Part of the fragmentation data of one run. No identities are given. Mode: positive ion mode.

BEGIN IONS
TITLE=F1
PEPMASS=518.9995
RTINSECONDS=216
414.1127 8
413.9441 5
368.3413 8
308.1566 6
292.1128 5
290.9265 9
261.1711 19
260.1627 100
258.1619 13
248.0886 5
244.0392 7
213.1036 8
196.0942 7
186.0507 9
179.0237 8
162.9827 6
98.0550 8
81.0693 6
END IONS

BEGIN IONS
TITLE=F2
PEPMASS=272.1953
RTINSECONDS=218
270.1846 100
241.1304 10
214.0259 5
200.0722 8
198.0925 8
191.9675 6
189.0623 9
187.0932 7
186.0854 25
185.0823 35
184.0745 70
176.0682 5
174.0778 7
173.0807 17
172.0773 41
169.0850 7
168.0835 7
160.0664 13
159.0654 90
158.0846 7
156.0755 7
146.0568 11
145.0494 16
143.0908 10
END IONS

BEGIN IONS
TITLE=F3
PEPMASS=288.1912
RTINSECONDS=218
288.1953 99
286.1787 93
271.1854 18
270.1849 100
268.1673 11
240.1348 19
216.0636 10
214.9501 13
214.1285 10
201.1089 12
199.0917 16
198.0871 29
188.0669 22
185.0869 21
184.0738 18
183.0711 21
176.0687 25
175.0605 77
174.0525 11
172.0808 44
162.0533 21
160.0691 11
159.0656 73
147.0637 22
146.0568 21
130.0659 12
126.0626 11
121.0396 11
END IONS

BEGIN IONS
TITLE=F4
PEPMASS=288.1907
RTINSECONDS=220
288.1950 100
286.1790 47
271.1927 5
270.1839 43
226.1267 10
212.1052 9
210.0997 6
202.0856 10
200.0984 5
198.0881 24
195.0604 7
193.9492 5
189.0779 7
188.0735 7
186.0865 12
185.0819 8
184.0761 32
183.0634 13
176.0661 9
175.0574 17
172.9864 7
172.0769 14
166.0652 5
162.0545 22
159.0653 33
158.0620 9
147.0620 10
143.0986 6
END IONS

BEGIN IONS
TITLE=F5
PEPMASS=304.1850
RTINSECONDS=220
302.1696 12
286.1808 100
284.1627 18
272.9169 7
267.2185 7
259.0196 9
256.1702 7
224.1012 9
210.0944 10
202.0794 8
201.0796 7
199.1019 11
198.0873 9
196.0766 7
185.0871 8
184.0739 6
181.0509 7
176.0713 15
175.0598 9
174.0779 8
173.0745 8
172.0766 12
162.0565 30
159.0641 16
158.0568 8
146.0594 15
144.0456 10
47.0374 6
END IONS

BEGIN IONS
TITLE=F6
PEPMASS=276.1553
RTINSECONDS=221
274.1757 32
273.1922 10
259.1632 6
258.1484 8
221.0486 5
204.0826 6
202.0932 8
186.0857 5
180.9223 6
176.0599 11
175.0640 100
174.0735 9
173.0786 12
168.9857 7
160.0720 14
147.0601 14
120.0460 7
119.0911 8
END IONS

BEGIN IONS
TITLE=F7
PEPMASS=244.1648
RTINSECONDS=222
242.1568 7
210.0905 2
199.0870 2
186.0811 7
185.0818 7
184.0778 14
175.0603 7
173.0755 3
172.0744 28
169.0851 3
168.0920 2
160.0692 14
159.0683 100
158.0616 5
151.1227 2
147.0678 5
146.0663 2
144.0427 3
132.0508 2
131.0638 3
130.0660 2
97.9857 3
END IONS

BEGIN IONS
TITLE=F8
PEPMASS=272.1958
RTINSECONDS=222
272.1997 100
270.1842 50
213.1039 2
200.0851 2
198.0923 3
186.0881 6
185.9514 1
185.0793 14
184.0737 49
178.0530 2
176.9321 3
176.0599 2
175.0638 9
173.0830 8
172.0750 24
169.0817 2
168.0786 4
167.9598 4
162.0637 3
161.0762 3
160.0723 14
159.0691 56
158.0648 3
147.0571 4
146.0569 6
131.0711 3
120.0460 3
105.0687 3
END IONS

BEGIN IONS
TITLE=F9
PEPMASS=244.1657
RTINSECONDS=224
244.1693 100
242.1491 5
211.7660 2
201.0886 2
200.0685 2
199.0960 2
196.0855 1
195.9070 1
189.0800 2
188.0647 1
187.0956 2
186.0869 4
184.0780 9
175.0646 6
174.9705 1
174.0895 1
173.0799 4
172.0712 15
168.0837 2
165.9666 2
161.0600 2
160.0661 10
159.0673 45
158.0568 2
154.0596 2
145.0418 2
125.0699 2
122.9688 3
END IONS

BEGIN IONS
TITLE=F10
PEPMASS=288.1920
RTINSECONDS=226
288.1921 65
286.1803 43
271.1928 11
270.1833 100
240.1417 6
226.1260 6
213.1106 5
212.1050 5
202.0750 4
200.1051 7
198.0925 21
188.0684 5
187.0956 4
186.0870 7
185.0775 12
184.0760 28
176.0705 8
175.0605 15
172.0708 12
170.0562 4
162.0543 10
160.0715 12
159.1404 4
159.0668 60
158.0612 10
146.0566 5
145.0571 5
132.0800 5
END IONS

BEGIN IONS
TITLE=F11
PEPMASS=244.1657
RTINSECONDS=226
244.1694 100
242.1537 8
218.1581 3
212.9642 1
205.0214 2
199.0862 2
196.1211 1
188.0693 1
186.0511 4
185.0824 5
184.0763 8
176.0682 2
175.0628 8
173.0839 3
172.0737 25
168.0803 2
162.0483 2
161.0694 4
160.0691 14
159.0671 46
158.0599 2
147.0659 3
146.0609 2
130.0659 2
94.0571 2
93.0706 2
END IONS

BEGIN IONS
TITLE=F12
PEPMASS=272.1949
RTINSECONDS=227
270.1875 70
246.9656 6
243.1539 5
224.1106 4
214.1192 7
200.1082 7
199.0959 6
198.0959 13
188.0646 5
186.0908 8
185.0840 36
184.0782 35
176.0682 4
175.0632 5
173.0851 5
172.0770 28
168.0784 9
162.0542 7
160.0703 7
159.0672 100
158.0555 7
149.1077 7
146.0567 12
144.0455 4
132.0727 4
130.0683 5
119.0354 4
95.0488 5
END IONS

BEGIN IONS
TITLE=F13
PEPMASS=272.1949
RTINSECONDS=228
270.1857 100
214.7912 3
214.0970 5
212.1115 4
201.0975 4
198.0863 7
187.0868 4
186.0931 8
185.0826 44
184.0746 78
180.0273 3
174.0581 3
173.0786 8
172.0768 43
168.0753 3
162.0532 4
161.0760 4
160.0678 15
159.0674 93
158.0609 3
157.0805 3
146.0568 3
107.0840 4
104.0583 3
101.9494 4
96.0769 4
93.0522 4
84.9543 3
END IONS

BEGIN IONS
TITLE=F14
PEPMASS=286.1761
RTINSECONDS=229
284.1981 25
270.1855 37
269.9447 13
266.0318 13
226.1262 11
213.1037 15
199.0940 44
198.0907 91
191.0377 10
188.0694 19
186.0847 31
185.0828 20
184.0738 100
183.0670 10
175.0621 53
174.0550 24
172.0754 31
169.0601 10
162.0500 66
160.0702 21
159.0665 76
158.0676 13
154.0594 11
147.0622 10
146.0479 12
145.0525 27
144.0378 12
120.0459 12
END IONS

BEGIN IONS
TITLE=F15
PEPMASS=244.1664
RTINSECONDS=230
244.1699 100
242.1535 20
200.1029 2
187.0914 1
186.0858 6
185.0830 12
184.0755 36
183.0719 3
177.0441 1
175.0614 8
173.0823 7
172.0753 32
168.0811 4
160.0704 6
159.0673 65
158.0585 2
146.0593 3
130.0652 2
END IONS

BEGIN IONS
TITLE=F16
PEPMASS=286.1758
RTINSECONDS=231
286.1797 100
274.1606 5
270.1830 6
269.9238 9
240.1356 7
227.1264 5
226.1207 11
212.1076 9
210.0995 5
202.0764 13
199.0926 6
198.0888 55
197.0847 6
188.0727 16
186.0766 6
185.0824 11
184.0760 34
183.0710 15
175.0627 60
173.0808 9
172.0767 23
162.0541 13
160.0697 7
159.0695 47
158.0604 10
146.0569 9
130.0627 7
87.0408 5
END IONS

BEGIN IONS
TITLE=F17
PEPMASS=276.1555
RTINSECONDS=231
274.1815 100
273.2033 6
260.1593 6
258.1453 7
252.9514 7
244.1388 8
241.0314 7
236.0991 8
189.0799 5
188.0698 15
182.0642 7
178.0528 21
177.0676 9
176.0681 7
175.0646 89
173.0784 8
172.0795 13
163.0560 11
162.0523 13
161.0679 5
160.0744 9
159.0632 26
154.0120 9
147.0677 20
146.0615 11
133.0560 6
94.0633 8
END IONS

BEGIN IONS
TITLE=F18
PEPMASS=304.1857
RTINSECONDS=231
304.1876 23
302.1720 15
300.9264 9
287.1801 29
286.1803 100
284.1644 8
241.1106 9
212.1092 9
203.0910 7
201.0794 9
200.0684 7
199.1048 7
198.0871 22
188.0787 8
184.0805 8
183.0719 9
176.0681 15
175.0652 13
174.0506 20
170.0561 9
166.9862 7
162.0564 17
160.0698 9
159.0651 14
158.0566 15
156.0437 7
146.0609 10
130.0325 8
END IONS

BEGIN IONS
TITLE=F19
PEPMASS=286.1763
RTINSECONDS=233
286.1797 100
284.1897 6
270.1856 8
244.1388 5
240.1351 7
226.1215 8
213.1090 7
198.0892 77
197.0916 5
188.0727 16
186.0777 13
185.0840 11
184.0747 63
183.0671 20
179.0408 5
175.0623 11
174.0546 14
172.0708 18
171.0738 5
162.0558 13
161.0922 5
160.0681 9
159.0651 33
158.0624 8
156.0832 8
154.0674 7
146.0511 6
130.0705 6
END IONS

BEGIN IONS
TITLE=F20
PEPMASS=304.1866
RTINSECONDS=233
304.1897 11
302.1827 5
287.1840 24
286.1804 100
284.1712 4
241.1403 3
230.1141 3
226.1188 4
211.0381 3
202.0833 3
201.0704 3
200.0750 3
199.0868 5
198.0946 9
196.0764 5
185.0827 8
184.0759 10
176.0693 14
175.0631 4
174.0551 5
162.0548 7
160.0758 4
159.0643 14
158.0589 3
146.0541 5
132.0433 3
130.0616 3
121.1027 3
END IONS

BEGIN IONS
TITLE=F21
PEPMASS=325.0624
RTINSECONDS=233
304.2305 15
298.1354 11
294.1427 9
281.0423 7
277.1237 8
259.1219 9
255.0543 7
238.1111 9
224.0151 8
214.0911 7
208.0994 12
206.0356 10
192.0186 11
190.0307 100
186.9909 8
181.0508 11
180.0487 15
173.0316 7
172.0411 29
162.0320 7
160.0422 13
154.0674 12
147.0240 4
146.0278 30
128.0528 9
120.0389 11
114.0332 10
70.0615 13
END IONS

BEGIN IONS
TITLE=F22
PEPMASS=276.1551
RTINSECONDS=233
274.1830 61
274.0762 6
273.1941 8
272.9061 5
258.1455 4
256.1447 3
252.9616 3
230.1044 5
204.0641 4
191.0571 4
189.0786 9
188.0716 22
187.0868 5
186.0821 4
179.0579 5
176.0667 4
175.0634 100
170.0810 4
162.0607 4
160.0670 10
159.0687 16
154.0674 4
147.0677 18
146.0618 7
141.0622 4
130.0659 4
128.0600 3
93.0522 4
END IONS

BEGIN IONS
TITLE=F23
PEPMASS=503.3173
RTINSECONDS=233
410.1660 7
404.8390 13
399.1774 8
396.1903 6
304.1638 5
276.1272 10
262.1680 18
261.1709 11
260.1649 27
245.1725 30
244.1659 100
172.0652 6
171.1403 10
159.0680 8
153.1309 11
END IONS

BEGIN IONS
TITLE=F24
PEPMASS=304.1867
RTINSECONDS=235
302.1676 5
287.1850 31
286.1797 100
285.1610 3
284.2145 3
226.1287 2
213.1132 5
200.0753 3
198.0909 15
186.0594 4
185.0819 7
184.0804 13
183.0676 3
176.0730 8
175.0585 8
174.0527 3
173.0870 3
170.0563 3
162.0565 3
160.0793 4
159.0649 21
158.1209 3
158.0611 5
155.0740 2
146.0563 6
144.0440 5
133.0488 3
130.0630 4
END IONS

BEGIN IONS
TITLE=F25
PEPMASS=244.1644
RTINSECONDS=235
202.0785 10
200.0686 20
199.1050 8
188.0647 15
187.0521 18
186.0542 87
185.0748 12
184.0713 20
181.1196 9
175.0612 49
174.0527 11
173.0870 13
172.0784 33
160.0781 11
159.0677 100
147.0678 7
146.0603 15
138.1029 11
130.0733 8
105.0295 11
END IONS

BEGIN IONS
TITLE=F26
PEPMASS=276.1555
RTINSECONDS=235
274.1817 83
273.2224 5
258.1526 7
235.0721 6
230.1200 8
216.9454 8
215.1466 7
214.0821 6
203.0912 5
202.0812 16
189.0713 16
188.0713 20
177.0730 6
176.0688 28
175.0621 100
174.0527 10
173.0825 11
172.0738 8
162.0547 17
159.0648 25
158.0574 19
148.0595 8
147.0672 25
146.0597 10
132.0361 6
130.0733 9
120.0688 7
84.0462 6
END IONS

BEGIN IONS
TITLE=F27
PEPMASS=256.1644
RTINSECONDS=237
201.0757 8
200.0666 8
199.0871 7
198.0990 7
189.0749 9
188.9137 7
188.0681 16
187.0609 8
186.0558 76
185.0751 9
184.0729 24
183.0682 11
176.0684 13
175.0615 68
174.0612 6
172.0769 22
162.0521 9
160.0344 9
159.0674 100
158.0569 17
148.0745 6
147.0671 11
146.0591 20
144.0380 6
133.0489 6
131.0712 7
113.0350 11
105.0426 8
END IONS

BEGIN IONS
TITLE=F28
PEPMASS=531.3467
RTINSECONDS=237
488.7388 7
424.4897 9
423.0332 6
405.1731 5
382.2704 6
381.2491 5
374.3730 4
316.9012 6
315.0430 10
308.1459 6
280.9893 6
275.1963 4
274.1787 8
273.2041 18
272.2004 71
271.1930 8
270.1837 100
261.1738 16
260.1647 33
258.1792 4
243.1641 7
229.1967 4
217.0394 6
211.1452 7
198.0901 5
185.0178 5
172.0822 5
159.0682 7
END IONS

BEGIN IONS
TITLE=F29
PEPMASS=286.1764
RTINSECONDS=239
284.1932 25
268.1710 12
240.1408 18
216.1014 8
212.1097 13
211.1059 8
202.0855 9
199.0929 23
198.0912 97
196.0739 9
186.0809 18
185.0810 32
184.0753 77
183.0689 34
176.0686 12
175.0607 34
174.0528 11
173.0808 8
172.0739 29
171.0711 10
162.0544 48
160.0742 25
159.0682 100
158.0577 33
146.0628 27
145.0522 8
129.0576 9
116.0502 8
END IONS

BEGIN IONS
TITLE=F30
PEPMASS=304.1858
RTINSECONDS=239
302.1758 20
291.1336 8
287.1822 15
286.1800 100
284.1850 8
257.1407 10
256.1628 9
214.0878 7
214.0262 8
202.0889 12
201.0739 21
200.9442 8
199.0691 9
188.0735 10
187.0522 9
186.0574 33
178.0446 7
177.0719 7
176.0699 41
175.0600 64
174.0506 11
160.0747 7
159.0656 58
158.0678 8
156.0837 10
147.0663 20
146.0609 10
131.0694 7
END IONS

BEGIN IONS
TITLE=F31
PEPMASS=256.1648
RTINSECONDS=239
243.1343 5
212.1374 7
202.1611 7
202.0856 15
201.0707 7
190.0807 7
189.0802 6
188.0659 45
187.0522 10
186.0554 66
185.0728 13
184.0720 18
181.0510 6
175.0624 100
174.0552 16
173.0871 5
172.0749 19
168.0838 6
162.0566 8
160.0749 5
159.0689 55
158.0742 7
147.0630 8
146.0562 13
145.0573 6
143.0758 9
130.0733 5
129.0720 5
END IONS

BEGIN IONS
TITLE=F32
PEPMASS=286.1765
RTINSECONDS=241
286.1805 100
284.1972 6
240.1354 6
226.1223 4
212.1060 6
202.0877 5
200.0981 4
199.0928 8
198.0905 55
188.0675 6
186.0794 15
185.0797 7
184.0757 35
183.0707 6
176.0672 6
175.0609 23
174.0531 5
172.0746 14
170.0551 7
162.0533 18
160.0741 17
159.0685 43
158.0605 14
147.0651 4
146.0592 8
145.0516 5
130.0659 4
118.0708 4
END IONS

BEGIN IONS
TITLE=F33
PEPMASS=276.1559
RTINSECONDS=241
274.1811 100
273.2074 8
246.0252 3
242.1566 5
230.1144 5
229.1485 4
214.1229 4
203.0894 5
202.0899 10
199.0961 3
191.9395 3
189.0751 4
188.0684 12
186.0880 6
178.0446 3
176.0667 11
175.0621 96
173.0833 4
172.0780 7
162.0526 11
160.0697 17
159.0674 25
158.0569 4
147.0664 4
146.0556 12
144.0916 5
132.0441 4
120.0391 3
END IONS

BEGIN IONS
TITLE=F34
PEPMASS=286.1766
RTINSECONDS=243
270.1879 6
240.1389 18
228.1364 6
226.1252 7
212.1098 20
202.0828 10
201.0768 6
199.0944 23
198.0898 100
196.0765 5
188.0727 13
186.0711 9
185.0802 25
184.0761 82
183.0661 27
176.0711 9
175.0603 25
174.0540 21
172.0744 36
171.0721 7
170.0613 11
163.0562 5
162.0560 56
160.0715 9
159.0666 89
158.0580 39
156.0806 12
146.0580 9
END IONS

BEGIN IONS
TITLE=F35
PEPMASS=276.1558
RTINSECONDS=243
274.1829 100
273.2083 6
242.1513 4
230.1144 3
216.1107 3
214.1381 6
202.0859 23
189.0827 4
188.0652 14
187.0977 6
186.0887 8
178.0426 6
177.0641 3
176.0679 13
175.0631 58
174.0568 3
173.0774 9
172.0762 7
162.0546 10
160.0658 6
159.0686 31
158.0632 7
147.0638 10
146.0625 5
145.0573 3
135.0866 3
131.0711 5
116.0502 4
END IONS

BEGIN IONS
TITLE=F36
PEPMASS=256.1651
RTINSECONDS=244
216.9361 6
202.0801 6
201.9846 6
201.0896 4
199.0961 5
189.0757 7
188.0683 8
186.0548 100
185.8858 4
185.0797 10
184.0729 44
182.0989 5
178.0531 6
176.0684 6
175.0623 53
174.0519 25
173.0786 7
172.0738 40
168.0838 5
159.0705 16
156.0757 8
153.0328 8
147.0679 13
146.0589 27
144.0911 7
130.0660 4
81.0637 5
77.0347 7
END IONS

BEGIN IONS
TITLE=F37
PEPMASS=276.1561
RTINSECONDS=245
276.1588 29
274.1818 77
273.1983 12
259.1428 3
230.1144 3
216.0986 9
214.1194 3
202.0815 6
200.1022 4
199.0961 3
189.0735 3
188.0683 14
186.0888 7
179.0581 3
176.0732 5
175.0618 100
174.0767 4
173.0761 4
172.0716 7
170.0563 3
162.0548 12
160.0730 10
159.0681 35
147.0694 8
146.0570 8
130.0636 8
106.0576 3
95.0489 3
END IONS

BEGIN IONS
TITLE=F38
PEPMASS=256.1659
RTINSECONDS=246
256.1683 37
238.1508 6
234.9339 5
228.9652 7
225.1903 5
212.1466 8
202.0842 12
201.0706 6
200.0819 12
198.0853 5
197.0865 6
189.0751 4
187.0827 4
186.0556 100
185.0782 10
184.0755 20
176.0633 7
175.0653 74
174.0527 6
172.0689 17
168.0882 11
167.1183 6
160.0666 4
159.0663 54
158.0569 10
147.0706 9
146.0578 14
120.0390 6
END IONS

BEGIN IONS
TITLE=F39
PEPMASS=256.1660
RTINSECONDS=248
256.1686 26
252.9420 6
204.1011 4
203.0824 6
202.0816 13
201.0778 14
200.0643 5
189.0838 6
188.0678 16
186.0550 61
185.0802 21
184.0759 25
183.0637 7
176.0671 11
175.0650 100
174.0570 10
172.0742 16
168.0922 4
167.0690 7
159.1488 7
159.0690 64
147.0683 26
146.0576 23
144.0422 5
130.0662 7
129.0505 5
118.0710 8
106.0315 6
END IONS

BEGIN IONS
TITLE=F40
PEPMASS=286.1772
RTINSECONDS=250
284.2032 7
268.1742 7
240.1410 16
226.1243 7
212.1070 12
202.0876 6
201.0728 6
199.0945 26
198.0911 100
188.0712 13
186.0679 16
185.0831 22
184.0755 96
183.0678 31
176.0710 9
175.0590 17
174.0569 11
173.0805 10
172.0773 30
162.0550 17
160.0753 14
159.0681 96
158.0587 39
156.0762 11
147.0647 5
146.0611 12
145.0491 7
130.0677 5
END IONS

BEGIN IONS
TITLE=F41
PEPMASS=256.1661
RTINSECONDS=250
256.1682 32
242.1416 4
234.9355 3
226.1193 9
215.0907 4
202.0844 4
200.0974 7
188.0746 11
187.0436 3
186.0553 47
185.0802 24
184.0739 16
178.0851 4
176.0770 4
175.0600 50
174.0566 5
173.0850 5
172.0710 37
170.0565 4
168.0797 3
160.0785 5
159.0672 100
158.0650 4
148.0668 3
147.0700 4
146.0571 15
130.0639 3
129.0794 3
END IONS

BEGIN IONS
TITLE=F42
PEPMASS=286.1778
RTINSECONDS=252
286.1810 100
284.2020 6
270.1790 5
240.1398 7
226.1266 5
212.1068 14
199.0959 15
198.0920 68
188.0703 6
186.0779 7
185.0797 15
184.0761 58
183.0670 25
176.0687 13
175.0612 24
174.0538 8
172.0753 34
162.0549 20
160.0729 10
159.0674 76
158.0597 24
156.0820 5
147.0645 6
146.0583 5
144.0490 4
132.0482 5
130.0646 5
129.0709 4
END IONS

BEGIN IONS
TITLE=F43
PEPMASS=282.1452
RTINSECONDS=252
273.1592 16
268.1676 29
242.1512 27
240.1320 31
239.9148 28
236.0993 26
226.1233 14
224.1131 14
212.1187 23
210.0998 17
200.0956 22
198.0881 98
197.0865 22
185.0819 24
184.0755 61
183.0592 14
180.0489 19
179.0581 34
175.0633 28
172.0706 61
168.0837 22
162.0510 58
160.0725 33
159.0675 100
158.0568 20
145.0572 28
93.0523 27
END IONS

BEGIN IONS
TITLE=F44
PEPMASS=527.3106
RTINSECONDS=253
527.3038 4
523.6830 4
458.1334 4
381.2563 4
358.1977 4
357.1813 7
317.9572 4
308.0451 5
283.0659 4
272.1936 20
271.1885 13
270.1853 100
261.1681 3
260.1647 3
258.1791 8
226.0424 5
211.1266 5
172.0654 4
155.9563 3
END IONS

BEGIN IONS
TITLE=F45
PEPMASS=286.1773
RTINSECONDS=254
286.1805 100
284.2000 14
270.1844 4
240.1355 7
226.1258 8
212.1066 9
200.1028 6
199.0962 12
198.0906 59
196.0741 5
188.0687 9
186.0868 24
185.0792 16
184.0747 62
183.0675 14
176.0708 6
175.0622 26
174.0530 6
173.0795 4
172.0762 21
167.0706 4
162.0545 28
160.0731 10
159.0674 97
158.0599 19
147.0672 6
146.0603 5
116.0496 4
END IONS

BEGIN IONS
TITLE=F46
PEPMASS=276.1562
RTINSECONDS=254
274.1815 100
273.2044 14
256.1656 2
230.1155 4
202.0875 8
188.0700 15
187.0912 4
186.0895 9
177.0678 2
176.0649 7
175.0629 91
174.0627 3
173.0781 4
172.0742 17
162.0531 7
161.0692 2
160.0712 8
159.0674 40
158.0613 4
147.0677 8
146.0580 10
END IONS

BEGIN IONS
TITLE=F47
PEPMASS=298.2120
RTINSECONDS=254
298.2155 100
296.2000 21
271.1717 4
268.1572 4
261.1269 5
240.0332 4
216.1135 10
212.1032 11
204.8847 4
200.0996 5
199.0961 7
196.0677 5
185.0784 4
184.0775 16
176.0768 4
175.0620 11
174.0860 4
172.0758 30
169.0603 7
168.0920 3
167.0770 4
162.0702 5
160.0746 6
159.0664 33
158.0601 10
148.9756 5
132.0695 5
130.0587 4
END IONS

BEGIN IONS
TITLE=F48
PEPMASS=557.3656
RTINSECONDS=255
456.0892 5
351.9520 7
348.9093 4
312.1533 5
301.1811 6
300.1917 3
289.2022 13
288.1936 47
287.1899 8
286.1791 74
285.0764 4
284.2023 5
273.1985 13
272.2043 38
271.1853 8
270.1845 100
240.1419 5
172.0738 4
160.0746 5
126.9517 4
END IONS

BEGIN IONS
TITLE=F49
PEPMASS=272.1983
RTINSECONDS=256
272.2022 100
270.1863 41
198.0917 3
186.0883 4
185.0820 13
184.0760 29
183.0698 1
175.0611 2
173.0806 4
172.0764 18
168.0804 3
160.0707 4
159.0682 40
158.0591 1
130.0645 1
END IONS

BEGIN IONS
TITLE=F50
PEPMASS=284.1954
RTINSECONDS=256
240.1366 14
226.1264 6
212.1058 13
210.0919 9
202.0837 4
199.0969 25
198.0913 100
197.0799 5
196.0750 8
188.0710 7
186.0599 16
185.0806 19
184.0759 90
183.0665 46
176.0686 6
175.0620 26
174.0546 21
173.0839 6
172.0754 30
162.0528 16
160.0711 14
159.0658 60
158.0592 20
156.0799 6
146.0575 12
132.0434 5
130.0589 7
116.0475 5
END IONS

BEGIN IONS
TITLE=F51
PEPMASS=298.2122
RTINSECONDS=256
296.1953 20
283.1836 4
226.1093 7
222.9479 6
214.1196 4
212.0907 6
198.9610 9
198.0898 18
197.0863 4
196.0675 8
188.0703 6
186.0974 7
185.0711 5
184.0788 17
183.0650 8
182.0815 5
177.0422 5
173.0776 12
172.0781 29
171.0634 7
170.9717 8
160.0745 10
159.0684 100
158.0567 7
155.0500 6
150.0119 5
146.0627 8
END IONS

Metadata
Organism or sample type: Pseudomonas aeruginosa
MS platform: microTOF LC
Genotype: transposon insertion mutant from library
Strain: PA14
Extract: ethyl acetate/methanol
Project: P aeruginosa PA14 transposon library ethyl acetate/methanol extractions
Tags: proteomics
MassIVE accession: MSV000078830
